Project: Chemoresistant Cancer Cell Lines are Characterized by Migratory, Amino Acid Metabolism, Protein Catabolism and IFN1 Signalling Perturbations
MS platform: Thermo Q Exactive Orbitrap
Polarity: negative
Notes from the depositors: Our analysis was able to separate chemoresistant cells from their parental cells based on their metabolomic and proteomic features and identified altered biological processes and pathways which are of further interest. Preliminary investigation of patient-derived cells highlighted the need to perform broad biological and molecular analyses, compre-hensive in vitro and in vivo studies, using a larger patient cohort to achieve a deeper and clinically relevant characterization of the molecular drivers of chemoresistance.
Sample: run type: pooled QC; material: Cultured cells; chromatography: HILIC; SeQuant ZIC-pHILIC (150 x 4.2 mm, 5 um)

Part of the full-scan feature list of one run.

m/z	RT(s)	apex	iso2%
650.7900	972	5.1e5	-
124.9715	972	4.1e5	-
449.8409	973	3.0e6	-
648.7710	973	2.6e6	-
471.8368	973	2.6e6	-
407.8642	973	2.5e6	-
354.8822	973	2.3e6	-
333.0585	973	1.5e6	-
577.8021	973	1.5e6	-
491.8465	973	1.3e6	-
661.7754	973	1.2e6	-
383.8615	973	9.6e5	-
522.8461	973	8.3e5	-
628.8091	973	8.2e5	-
425.8525	973	6.4e5	-
626.7902	973	5.9e5	-
619.7920	973	5.8e5	-
188.9711	973	5.8e5	-
228.8938	973	5.2e5	-
100.9975	973	4.7e5	-
414.8619	974	2.3e6	-
460.8468	974	2.0e6	-
260.8919	974	1.7e6	-
630.7838	974	1.3e6	-
198.9361	974	1.3e6	-
290.8965	974	1.2e6	-
544.8285	974	1.2e6	-
366.8556	974	1.2e6	-
480.8551	974	1.0e6	-
216.9280	974	9.3e5	-
341.8707	974	9.2e5	-
586.8205	974	8.9e5	-
617.8199	974	8.5e5	-
238.9100	974	8.0e5	-
672.7704	974	6.9e5	-
575.8297	974	6.7e5	-
220.9000	974	6.3e5	-
308.8832	974	5.1e5	-
584.7934	974	4.1e5	-
322.8662	974	4.1e5	-
365.8733	974	2.8e6	-
482.8278	974	2.8e6	-
476.8353	974	2.7e6	-
641.7738	974	2.0e6	-
394.8522	974	1.9e6	-
472.8188	974	1.9e6	-
513.8285	974	1.8e6	-
385.8681	974	1.8e6	-
406.8481	974	1.6e6	-
500.8161	974	1.4e6	-
220.9179	974	1.4e6	-
319.8755	974	1.4e6	-
489.8254	974	1.2e6	-
694.7546	974	1.2e6	-
966.6637	974	1.1e6	-
533.8376	974	9.9e5	-
683.7656	974	9.5e5	-
604.7804	974	9.2e5	-
776.7165	974	8.1e5	-
498.8458	974	6.4e5	-
734.7742	974	5.8e5	-
606.7815	974	5.8e5	-
706.7295	974	5.0e5	-
388.8373	974	4.8e5	-
429.8459	975	3.5e6	-
588.7916	975	2.3e6	-
555.8118	975	2.2e6	-
988.6452	975	2.1e6	-
860.6970	975	2.1e6	-
300.8844	975	1.7e6	-
405.8430	975	1.5e6	-
747.7372	975	7.8e5	-
556.8032	975	7.1e5	-
670.8035	975	6.5e5	-
344.8754	975	5.9e5	-
692.7828	975	5.9e5	-
136.9618	976	2.4e6	-
447.8346	976	1.8e6	-
478.8343	976	6.2e5	-
1024.6206	976	5.1e5	-
681.7927	976	5.1e5	-
312.8930	977	1.9e6	-
343.8769	977	1.2e6	-
438.8652	977	7.3e5	-
238.9286	977	6.3e5	-
450.3454	977	6.2e5	-
659.7620	977	5.6e5	-
494.8013	977	4.5e5	-
511.8562	977	4.3e5	-
578.7835	977	3.7e5	-
202.9335	978	2.0e6	-
600.7658	978	7.8e5	-
146.0536	978	4.1e5	-
228.9075	979	7.5e5	-
701.8040	979	4.3e5	-
206.9880	980	9.8e5	-
166.9958	981	1.6e6	-
101.0241	981	1.3e6	-
272.9600	981	1.1e6	-
312.9518	981	5.7e5	-
